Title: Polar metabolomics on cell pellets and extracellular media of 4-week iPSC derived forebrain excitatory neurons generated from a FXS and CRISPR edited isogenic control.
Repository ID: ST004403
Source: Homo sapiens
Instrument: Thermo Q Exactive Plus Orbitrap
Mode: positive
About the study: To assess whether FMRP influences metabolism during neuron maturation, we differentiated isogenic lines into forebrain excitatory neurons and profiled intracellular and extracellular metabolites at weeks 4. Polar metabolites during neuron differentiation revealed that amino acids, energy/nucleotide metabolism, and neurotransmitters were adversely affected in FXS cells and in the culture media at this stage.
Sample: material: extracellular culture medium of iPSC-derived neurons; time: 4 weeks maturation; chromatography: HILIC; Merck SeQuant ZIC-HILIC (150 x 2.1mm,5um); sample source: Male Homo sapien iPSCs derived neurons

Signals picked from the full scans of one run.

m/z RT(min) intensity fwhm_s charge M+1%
368.425 3.18 2.1e5 114 - -
130.123 3.18 1.9e5 75 - -
146.060 3.18 1.7e5 14 - -
178.072 3.18 1.3e5 56 - -
114.128 3.18 1.2e5 122 - -
185.129 3.18 1.1e5 19 - -
398.233 3.18 1.0e5 47 - -
152.107 3.18 8.3e4 16 - -
240.142 3.18 7.8e4 26 - -
228.146 3.18 7.4e4 39 - -
453.344 3.18 6.5e4 24 - -
200.128 3.18 5.9e4 92 - -
112.040 3.18 5.3e4 39 - -
152.057 3.18 4.5e4 56 - -
164.082 3.20 3.7e5 14 - -
80.050 3.20 3.5e5 16 - -
190.107 3.20 3.2e5 34 - -
284.197 3.20 1.9e5 36 - -
142.123 3.20 1.3e5 75 - -
315.112 3.20 1.1e5 17 - -
207.124 3.20 6.9e4 40 - -
490.159 3.20 6.6e4 13 - -
170.081 3.20 6.4e4 16 - -
173.092 3.20 6.0e4 56 - -
254.175 3.20 5.8e4 23 - -
201.160 3.20 5.7e4 13 - -
176.118 3.20 5.6e4 19 - -
200.165 3.20 4.1e4 14 - -
168.066 3.20 4.0e4 19 - -
119.061 3.22 2.2e5 13 - -
428.275 3.22 2.2e5 52 - -
633.172 3.22 2.0e5 49 1 32
174.113 3.22 1.6e5 26 - -
218.175 3.22 1.5e5 19 - -
237.135 3.22 1.4e5 20 - -
153.066 3.22 7.8e4 70 - -
798.121 3.22 6.2e4 16 - -
226.180 3.22 6.2e4 91 - -
195.088 3.22 5.0e4 11 - -
86.097 3.25 7.1e5 43 - -
